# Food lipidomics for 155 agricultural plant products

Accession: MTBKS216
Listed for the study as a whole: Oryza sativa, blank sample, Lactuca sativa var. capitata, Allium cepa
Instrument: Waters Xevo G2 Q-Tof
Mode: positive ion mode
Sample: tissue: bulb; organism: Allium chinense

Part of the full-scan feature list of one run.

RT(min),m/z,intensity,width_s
0.49,178.999,4.1e2,2
0.49,177.983,3.9e2,2
0.49,114.045,3.2e2,2
0.50,149.931,7.2e2,3
0.50,226.970,5.6e2,2
0.50,178.983,3.9e2,3
0.50,279.096,3.6e2,2
0.51,317.983,6.9e2,2
0.51,149.023,7.8e2,2
0.51,196.992,3.3e2,5
0.52,149.933,6.8e2,6
0.52,163.021,4.5e2,1
0.52,187.137,3.5e2,2
0.52,429.019,7.3e2,5
0.52,219.032,6.6e2,2
0.52,190.959,5.2e2,2
0.52,171.153,4.9e2,3
0.52,182.986,4.0e2,4
0.53,115.056,4.7e2,2
0.53,158.153,5.0e2,2
0.53,318.980,4.7e2,3
0.53,163.030,3.3e2,2
0.54,357.026,5.3e2,2
0.54,271.104,3.4e2,1
0.54,445.017,3.2e2,2
0.54,348.948,4.8e2,3
0.54,269.195,3.6e2,2
0.55,170.121,8.2e2,1
0.55,163.025,4.6e2,3
0.55,190.961,4.3e2,3
0.55,131.051,8.7e2,2
0.55,249.205,7.8e2,1
0.55,325.049,7.6e2,2
0.56,188.961,5.4e2,3
0.56,115.059,5.0e2,3
0.56,317.987,3.9e2,2
0.56,445.008,2.8e2,4
0.56,182.982,3.5e2,1
0.56,180.988,3.2e2,3
0.57,194.993,5.5e2,3
0.57,235.030,4.9e2,3
0.57,179.005,4.3e2,2
0.57,158.155,3.8e2,4
0.57,358.008,3.7e2,3
0.57,266.996,3.5e2,2
0.58,268.187,4.9e2,2
0.58,286.010,4.3e2,3
0.58,271.093,3.8e2,5
0.59,269.200,6.3e2,2
0.59,155.975,4.6e2,2
0.59,115.078,4.0e2,1
0.59,268.192,3.7e2,2
0.60,269.191,4.2e2,2
0.60,267.185,4.7e2,2
0.61,285.010,9.6e2,4
0.61,170.128,7.8e2,3
0.61,196.999,9.7e2,2
0.62,115.059,3.2e2,2
0.62,348.956,7.2e2,5
0.62,147.929,6.7e2,3
0.62,155.974,5.9e2,4
0.62,147.034,5.5e2,2
0.63,357.013,8.8e2,6
0.63,381.069,3.6e2,2
0.63,149.026,3.2e2,3
0.63,188.959,8.3e2,3
0.63,348.941,3.7e2,3
0.63,190.956,6.9e2,4
0.64,144.983,6.3e2,2
0.64,182.986,3.2e2,2
0.65,268.200,5.0e2,2
0.65,183.144,2.9e2,3
0.65,146.982,3.8e2,3
0.66,163.023,4.0e2,1
0.67,269.202,7.4e2,2
0.67,111.092,3.0e2,5
0.67,182.988,2.9e2,3
0.68,129.037,7.0e2,2
0.68,188.960,8.6e2,2
0.68,182.982,8.0e2,1
0.68,115.075,3.9e2,4
0.68,207.158,3.1e2,5
0.68,226.200,2.9e2,5
0.69,190.960,6.0e2,4
0.69,270.210,3.2e2,3
0.69,288.288,4.8e2,1
0.70,144.982,6.0e2,5
0.70,196.986,3.6e2,2
0.70,215.020,3.4e2,2
0.70,362.969,3.4e2,3
0.70,348.957,6.6e2,2
0.70,129.102,3.3e2,1
0.71,170.923,3.2e2,2
0.72,874.491,4.4e2,3
0.72,268.189,4.3e2,4
0.73,199.172,3.4e2,5
0.74,225.193,7.5e2,5
0.74,170.125,6.4e2,4
0.74,268.995,4.0e2,4
0.74,136.956,5.3e2,3
0.74,115.058,3.4e2,4
0.75,131.057,8.8e2,1
0.75,188.958,7.2e2,5
0.76,197.002,6.1e2,8
0.76,227.067,4.6e2,3
0.76,285.013,3.2e2,3
0.76,348.900,4.2e2,2
0.77,190.957,5.5e2,2
0.77,299.976,3.2e2,4
0.77,390.993,3.1e2,2
0.77,171.142,4.4e2,1
0.77,187.132,3.1e2,4
0.78,362.969,5.0e2,2
0.78,187.136,3.1e2,3
0.79,144.984,6.6e2,13
0.79,381.069,5.7e2,2
0.80,170.130,7.7e2,5
0.80,168.929,7.6e2,12
0.80,168.924,6.8e2,2
0.80,227.056,4.2e2,2
0.80,159.081,7.3e2,2
0.80,111.090,4.0e2,4
0.80,203.058,3.6e2,3
0.80,145.016,2.9e2,3
0.81,196.998,5.5e2,2
0.81,188.965,5.1e2,3
0.81,131.054,5.0e2,4
0.81,104.982,3.4e2,3
0.82,155.972,6.7e2,2
0.82,169.133,3.4e2,2
0.82,364.968,3.4e2,2
0.83,171.152,8.5e2,4
0.83,136.961,3.4e2,2
0.83,466.929,3.4e2,2
0.83,299.976,4.5e2,2
0.84,147.935,5.2e2,2
0.84,269.005,3.4e2,4
0.84,129.099,2.9e2,3
0.85,136.953,5.0e2,1
0.85,784.441,4.6e2,4
0.86,227.062,3.0e2,3
0.86,288.291,9.7e2,5
0.86,149.932,9.5e2,11
0.86,170.129,5.7e2,8
0.87,391.010,4.2e2,2
0.87,333.278,4.8e2,5
0.88,300.967,7.8e2,2
0.88,326.991,4.6e2,2
0.88,234.056,3.4e2,2
0.88,147.031,3.0e2,2
0.89,129.036,4.0e2,1
0.89,149.934,6.8e2,4
0.89,149.023,5.5e2,1
0.89,187.134,4.4e2,5
0.90,784.432,4.4e2,3
0.90,390.998,6.2e2,1
0.90,168.985,3.9e2,2
0.90,182.985,3.5e2,4
0.90,216.031,3.3e2,1
0.91,111.091,4.7e2,1
0.91,203.052,3.0e2,1
0.91,115.059,2.9e2,2
0.92,215.029,5.8e2,1
0.92,197.005,3.6e2,5
0.93,131.056,3.5e2,3
0.94,159.082,5.4e2,2
0.94,190.959,8.7e2,5
0.94,146.981,3.8e2,2
0.96,293.209,8.3e2,2
0.96,104.982,2.8e2,2
0.96,172.957,3.1e2,2
0.96,435.300,6.2e2,2
0.96,136.955,6.0e2,2
0.96,111.089,4.4e2,2
0.97,155.974,4.0e2,5
0.97,149.933,7.1e2,6
0.98,199.169,4.2e2,1
0.99,294.207,9.5e2,7
0.99,188.958,8.1e2,11
0.99,144.983,6.2e2,5
0.99,277.179,4.1e2,2
1.01,171.153,5.5e2,2
1.02,454.334,3.1e2,2
1.02,113.043,6.9e2,2
1.02,317.284,3.8e2,6
1.03,277.183,4.3e2,3
1.03,159.087,3.0e2,3
1.03,182.985,2.8e2,2
1.03,294.212,6.7e2,3
1.03,111.091,3.3e2,2
1.05,171.150,6.8e2,6
1.06,221.116,7.5e2,2
1.06,190.961,6.0e2,2
1.06,551.000,2.9e2,3
1.07,131.053,4.0e2,1
1.07,118.089,3.5e2,2
1.08,115.058,3.3e2,2
1.10,330.944,6.7e2,7
1.10,197.001,6.2e2,8
1.12,498.900,3.1e2,1
